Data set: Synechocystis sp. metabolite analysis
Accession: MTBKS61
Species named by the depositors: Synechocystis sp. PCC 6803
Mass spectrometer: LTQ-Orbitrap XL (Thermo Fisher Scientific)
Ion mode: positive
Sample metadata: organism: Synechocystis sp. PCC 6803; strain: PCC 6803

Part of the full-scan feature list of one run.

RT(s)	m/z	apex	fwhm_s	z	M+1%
2250	810.3874	1.3e5	75	-	-
2250	308.0067	1.1e5	70	-	-
2250	1197.2557	9.3e4	14	-	-
2250	995.9556	6.3e4	45	-	-
2250	1123.7198	5.9e4	22	-	-
2250	491.5910	4.8e4	30	-	-
2250	1622.3272	4.6e4	16	-	-
2250	811.8919	4.1e4	27	-	-
2250	235.1761	3.8e4	31	-	-
2250	411.1918	3.3e4	27	-	-
2253	582.7989	6.2e4	98	-	-
2253	542.2813	3.8e4	43	-	-
2255	1003.9432	6.4e4	95	2	159
2255	424.9348	4.2e4	36	-	-
2257	609.2549	6.6e4	14	-	-
2260	312.0033	4.5e4	18	-	-
2266	736.3812	2.0e5	38	-	-
2266	816.1575	1.3e5	9	-	-
2266	839.4270	1.1e5	21	-	-
2266	808.4062	1.1e5	189	-	-
2266	491.2565	6.8e4	25	-	-
2266	803.4034	5.7e4	36	-	-
2266	758.3943	5.2e4	23	-	-
2266	591.6415	5.1e4	21	-	-
2266	920.1572	5.0e4	19	-	-
2266	886.3849	5.0e4	19	-	-
2266	159.0916	4.9e4	30	-	-
2266	498.5798	4.8e4	9	-	-
2266	610.3038	4.4e4	15	-	-
2266	810.3261	4.2e4	39	-	-
2266	881.8831	4.2e4	36	-	-
2266	679.8179	4.1e4	32	-	-
2266	1144.0327	3.9e4	14	-	-
2266	609.3295	3.8e4	18	-	-
2266	608.2714	3.6e4	57	-	-
2266	198.7990	3.5e4	41	-	-
2266	1129.1056	3.4e4	98	-	-
2268	810.8883	1.1e5	39	2	69
2268	483.7487	5.1e4	116	-	-
2268	810.3553	5.1e4	30	-	-
2268	1290.9706	4.5e4	25	-	-
2268	1291.3048	4.4e4	66	-	-
2271	503.9053	5.6e4	30	3	66
2271	810.4805	5.4e4	63	1	36
2273	497.7461	1.4e5	200	-	-
2273	310.0052	1.0e5	16	-	-
2273	819.9018	8.0e4	48	-	-
2273	235.1858	4.7e4	102	-	-
2273	781.9037	4.5e4	16	-	-
2273	893.9433	4.1e4	25	-	-
2273	565.9100	3.6e4	32	-	-
2276	1123.7212	5.4e4	101	-	-
2276	816.9088	4.4e4	23	-	-
2276	810.8377	3.5e4	70	-	-
2287	405.2082	4.0e4	30	-	-
2292	810.3552	5.7e4	27	1	31
2292	519.7866	5.5e4	11	-	-
2292	555.2673	4.0e4	34	-	-
2292	424.6842	3.7e4	64	-	-
2292	567.5870	3.6e4	32	-	-
2292	889.3934	3.5e4	20	-	-
2292	1204.9153	3.5e4	23	-	-
2294	551.8531	1.6e5	18	-	-
2294	498.2480	8.1e4	116	-	-
2294	1911.6050	5.5e4	22	1	105
2298	555.3070	7.6e4	146	-	-
2298	545.9436	5.1e4	25	-	-
2298	494.5737	5.0e4	20	-	-
2300	1124.6305	3.6e4	81	-	-
2305	810.8553	5.0e4	103	-	-
2307	609.2626	7.4e4	41	-	-
2315	307.9918	7.7e4	38	-	-
2315	810.3595	6.7e4	42	2	99
2315	309.9897	6.3e4	51	1	27
2319	535.6052	2.1e5	141	-	-
2319	533.2648	1.2e5	191	2	61
2319	736.8828	1.0e5	119	2	45
2319	1004.9454	4.5e4	30	-	-
2319	545.9440	3.6e4	12	-	-
2321	563.3394	5.1e4	26	-	-
2326	498.9137	3.9e4	26	-	-
2329	549.2695	1.0e5	26	-	-
2329	810.8874	8.5e4	25	-	-
2329	587.6376	4.8e4	21	-	-
2329	613.3199	4.7e4	21	-	-
2329	406.7152	4.6e4	90	-	-
2329	494.9079	4.0e4	14	-	-
2329	1430.1821	3.8e4	32	-	-
2329	867.9381	3.8e4	21	-	-
2329	1136.5339	3.7e4	44	-	-
2329	810.3246	3.5e4	76	2	91
2331	826.9109	4.0e4	30	-	-
2331	475.2353	4.0e4	21	-	-
2331	1642.8073	3.8e4	39	-	-
2331	810.3304	3.7e4	30	-	-
2333	491.5909	3.8e4	16	-	-
2333	560.9184	3.3e4	9	-	-
2340	548.9447	5.0e4	23	-	-
2340	554.5909	3.9e4	16	-	-
2349	1448.7838	7.2e4	9	-	-
